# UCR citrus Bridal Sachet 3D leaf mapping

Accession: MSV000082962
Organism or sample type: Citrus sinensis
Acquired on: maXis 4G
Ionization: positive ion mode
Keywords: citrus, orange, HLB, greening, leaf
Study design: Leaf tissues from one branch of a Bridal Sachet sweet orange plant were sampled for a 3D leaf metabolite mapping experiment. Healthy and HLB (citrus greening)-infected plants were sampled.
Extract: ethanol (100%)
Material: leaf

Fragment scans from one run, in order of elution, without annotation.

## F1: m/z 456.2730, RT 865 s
mz=82.943 int=73
mz=133.082 int=221
mz=163.000 int=57
mz=166.089 int=55
mz=188.102 int=117
mz=215.983 int=55
mz=248.137 int=60
mz=254.143 int=64
mz=260.175 int=86
mz=270.150 int=68
mz=271.154 int=99
mz=298.155 int=66
mz=318.237 int=77
mz=389.226 int=102
mz=389.720 int=55
mz=391.189 int=64
mz=408.195 int=66
mz=445.789 int=68
mz=453.508 int=57
mz=453.816 int=68
mz=454.222 int=102
mz=456.272 int=1000

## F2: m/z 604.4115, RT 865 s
mz=113.125 int=72
mz=133.084 int=133
mz=166.093 int=149
mz=177.111 int=112
mz=222.144 int=80
mz=254.144 int=69
mz=255.165 int=69
mz=265.163 int=77
mz=277.071 int=77
mz=277.203 int=90
mz=278.226 int=74
mz=368.995 int=74
mz=472.341 int=120
mz=537.341 int=266
mz=543.316 int=72
mz=559.383 int=82
mz=591.292 int=96
mz=593.495 int=74
mz=596.900 int=82
mz=601.333 int=88
mz=602.330 int=104
mz=604.405 int=1000

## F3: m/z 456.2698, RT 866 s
mz=89.057 int=112
mz=94.066 int=61
mz=113.111 int=86
mz=134.088 int=73
mz=144.077 int=81
mz=177.111 int=98
mz=184.883 int=61
mz=232.133 int=134
mz=243.120 int=81
mz=327.156 int=83
mz=347.158 int=67
mz=349.851 int=61
mz=361.912 int=63
mz=389.063 int=81
mz=389.215 int=161
mz=445.284 int=141
mz=445.776 int=208
mz=451.226 int=116
mz=454.165 int=69
mz=454.211 int=61
mz=454.271 int=77
mz=456.266 int=1000

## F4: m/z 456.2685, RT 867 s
mz=87.036 int=41
mz=93.067 int=46
mz=121.062 int=75
mz=133.081 int=40
mz=165.087 int=106
mz=210.127 int=40
mz=226.115 int=43
mz=232.139 int=75
mz=277.217 int=77
mz=282.183 int=49
mz=286.032 int=44
mz=304.194 int=92
mz=320.854 int=75
mz=375.211 int=80
mz=389.212 int=167
mz=398.725 int=41
mz=407.209 int=71
mz=443.285 int=66
mz=443.779 int=43
mz=445.279 int=63
mz=449.288 int=41
mz=456.271 int=1000

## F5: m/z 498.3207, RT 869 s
mz=89.057 int=66
mz=90.972 int=53
mz=121.064 int=60
mz=133.084 int=127
mz=147.075 int=31
mz=177.105 int=84
mz=226.956 int=79
mz=233.179 int=68
mz=292.164 int=34
mz=361.238 int=49
mz=362.928 int=78
mz=430.770 int=34
mz=433.251 int=37
mz=433.746 int=64
mz=434.244 int=32
mz=486.838 int=51
mz=489.309 int=61
mz=494.312 int=104
mz=495.320 int=1000
mz=496.267 int=35
mz=496.322 int=297
mz=498.316 int=56

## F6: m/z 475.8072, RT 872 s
mz=89.056 int=960
mz=113.131 int=427
mz=121.058 int=320
mz=133.083 int=787
mz=165.090 int=365
mz=177.108 int=382
mz=233.195 int=433
mz=277.216 int=365
mz=282.180 int=365
mz=304.696 int=337
mz=326.204 int=360
mz=405.264 int=326
mz=408.757 int=315
mz=411.232 int=989
mz=411.735 int=697
mz=459.284 int=1000
mz=464.814 int=702
mz=467.293 int=522
mz=467.799 int=742
mz=472.757 int=562
mz=473.835 int=382
mz=475.801 int=736

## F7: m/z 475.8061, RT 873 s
mz=87.039 int=338
mz=89.055 int=1000
mz=113.127 int=525
mz=131.070 int=324
mz=132.950 int=266
mz=133.083 int=770
mz=146.087 int=338
mz=166.091 int=532
mz=177.112 int=511
mz=188.100 int=604
mz=226.940 int=367
mz=233.183 int=525
mz=234.194 int=295
mz=277.218 int=727
mz=336.926 int=345
mz=408.750 int=863
mz=409.754 int=374
mz=411.222 int=604
mz=411.730 int=475
mz=459.282 int=755
mz=467.290 int=935
mz=467.792 int=317

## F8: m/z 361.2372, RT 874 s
mz=90.975 int=82
mz=149.020 int=24
mz=158.961 int=165
mz=160.820 int=10
mz=188.104 int=19
mz=223.094 int=21
mz=226.952 int=260
mz=227.029 int=13
mz=227.843 int=10
mz=229.103 int=10
mz=304.778 int=23
mz=315.132 int=20
mz=341.228 int=22
mz=351.199 int=21
mz=361.238 int=1000

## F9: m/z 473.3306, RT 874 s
mz=89.054 int=532
mz=121.064 int=623
mz=133.084 int=1000
mz=165.089 int=351
mz=177.115 int=279
mz=200.951 int=286
mz=210.113 int=390
mz=221.133 int=344
mz=232.134 int=305
mz=233.191 int=344
mz=277.216 int=383
mz=304.187 int=331
mz=353.222 int=292
mz=408.758 int=701
mz=409.756 int=305
mz=411.230 int=785
mz=451.237 int=415
mz=459.287 int=649
mz=464.819 int=688
mz=467.296 int=578
mz=467.802 int=415
mz=471.327 int=578

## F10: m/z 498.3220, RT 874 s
mz=89.056 int=125
mz=133.084 int=153
mz=158.962 int=189
mz=177.113 int=61
mz=188.105 int=68
mz=221.134 int=84
mz=226.950 int=624
mz=232.129 int=58
mz=233.189 int=50
mz=254.144 int=53
mz=294.938 int=49
mz=362.926 int=94
mz=431.771 int=62
mz=433.241 int=83
mz=433.742 int=101
mz=486.825 int=75
mz=487.329 int=50
mz=489.311 int=95
mz=489.802 int=56
mz=494.328 int=79
mz=495.323 int=1000
mz=496.332 int=194

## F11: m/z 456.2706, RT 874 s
mz=133.082 int=145
mz=165.096 int=35
mz=166.088 int=65
mz=171.058 int=36
mz=173.082 int=40
mz=175.097 int=35
mz=191.109 int=33
mz=210.112 int=61
mz=232.124 int=41
mz=233.190 int=66
mz=234.198 int=39
mz=282.187 int=41
mz=304.191 int=69
mz=389.209 int=38
mz=389.716 int=53
mz=390.226 int=76
mz=391.209 int=46
mz=426.064 int=46
mz=453.210 int=38
mz=453.797 int=47
mz=454.299 int=56
mz=456.271 int=1000

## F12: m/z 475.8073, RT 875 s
mz=89.056 int=1000
mz=121.063 int=335
mz=133.085 int=917
mz=149.097 int=317
mz=165.089 int=526
mz=177.109 int=896
mz=200.954 int=274
mz=210.118 int=365
mz=221.139 int=335
mz=233.195 int=339
mz=277.216 int=400
mz=304.196 int=291
mz=327.197 int=248
mz=393.223 int=244
mz=408.749 int=561
mz=409.261 int=217
mz=411.231 int=383
mz=411.733 int=239
mz=459.284 int=978
mz=464.809 int=248
mz=465.331 int=244
mz=467.800 int=304

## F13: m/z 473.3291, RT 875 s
mz=87.040 int=201
mz=89.056 int=661
mz=113.105 int=190
mz=133.082 int=386
mz=177.113 int=206
mz=200.957 int=275
mz=209.116 int=238
mz=221.135 int=243
mz=233.191 int=217
mz=277.217 int=1000
mz=321.254 int=360
mz=326.150 int=196
mz=343.177 int=286
mz=359.209 int=317
mz=406.220 int=196
mz=408.752 int=556
mz=411.229 int=286
mz=459.279 int=492
mz=464.815 int=354
mz=467.294 int=556
mz=467.794 int=212
mz=468.293 int=217

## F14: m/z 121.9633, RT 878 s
mz=103.950 int=60
mz=121.964 int=1000

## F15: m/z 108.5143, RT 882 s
mz=77.981 int=49
mz=85.004 int=56
mz=87.000 int=1000
mz=87.112 int=36
mz=92.999 int=83
mz=96.005 int=740
mz=98.012 int=112
mz=105.012 int=44
mz=106.012 int=68

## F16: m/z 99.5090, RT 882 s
mz=86.999 int=198
mz=87.968 int=44
mz=88.000 int=207
mz=96.006 int=76
mz=97.006 int=1000
mz=98.004 int=129

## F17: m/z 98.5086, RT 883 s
mz=77.995 int=64
mz=87.000 int=959
mz=88.001 int=35
mz=90.944 int=74
mz=96.006 int=1000
mz=97.006 int=198

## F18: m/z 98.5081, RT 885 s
mz=86.004 int=87
mz=87.000 int=1000
mz=87.999 int=83
mz=89.004 int=31
mz=95.006 int=45
mz=96.005 int=779
mz=97.005 int=141

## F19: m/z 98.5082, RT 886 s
mz=77.996 int=131
mz=87.000 int=1000
mz=95.007 int=85
mz=96.006 int=681
mz=97.007 int=68

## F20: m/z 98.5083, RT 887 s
mz=77.992 int=52
mz=86.003 int=36
mz=87.000 int=1000
mz=88.001 int=121
mz=90.942 int=65
mz=95.008 int=43
mz=96.006 int=759
mz=97.006 int=291

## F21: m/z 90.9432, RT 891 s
mz=87.000 int=1000
mz=88.002 int=317
mz=88.017 int=190
mz=90.941 int=79

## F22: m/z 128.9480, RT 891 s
mz=86.950 int=163
mz=128.948 int=1000

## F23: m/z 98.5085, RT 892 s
mz=77.995 int=39
mz=87.000 int=1000
mz=90.943 int=33
mz=95.009 int=36
mz=96.005 int=979
mz=97.005 int=36

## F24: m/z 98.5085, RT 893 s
mz=77.996 int=52
mz=87.000 int=817
mz=90.942 int=41
mz=95.007 int=83
mz=96.005 int=1000
mz=97.008 int=32

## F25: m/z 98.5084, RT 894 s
mz=77.994 int=79
mz=86.003 int=46
mz=87.001 int=1000
mz=87.048 int=35
mz=90.943 int=49
mz=96.005 int=735

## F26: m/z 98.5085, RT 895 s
mz=77.993 int=73
mz=86.002 int=42
mz=87.000 int=1000
mz=90.942 int=34
mz=96.006 int=883
mz=97.006 int=51

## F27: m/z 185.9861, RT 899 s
mz=100.939 int=169
mz=105.932 int=174
mz=107.952 int=275
mz=108.955 int=121
mz=113.953 int=280
mz=114.959 int=155
mz=116.968 int=213
mz=117.978 int=208
mz=118.940 int=174
mz=125.956 int=150
mz=126.953 int=295
mz=130.967 int=217
mz=132.966 int=188
mz=135.944 int=184
mz=141.963 int=213
mz=145.924 int=159
mz=146.972 int=121
mz=158.957 int=121
mz=159.968 int=338
mz=160.966 int=155
mz=163.932 int=435
mz=181.949 int=1000

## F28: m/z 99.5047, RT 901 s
mz=77.995 int=44
mz=87.001 int=1000
mz=96.007 int=374
mz=97.007 int=169
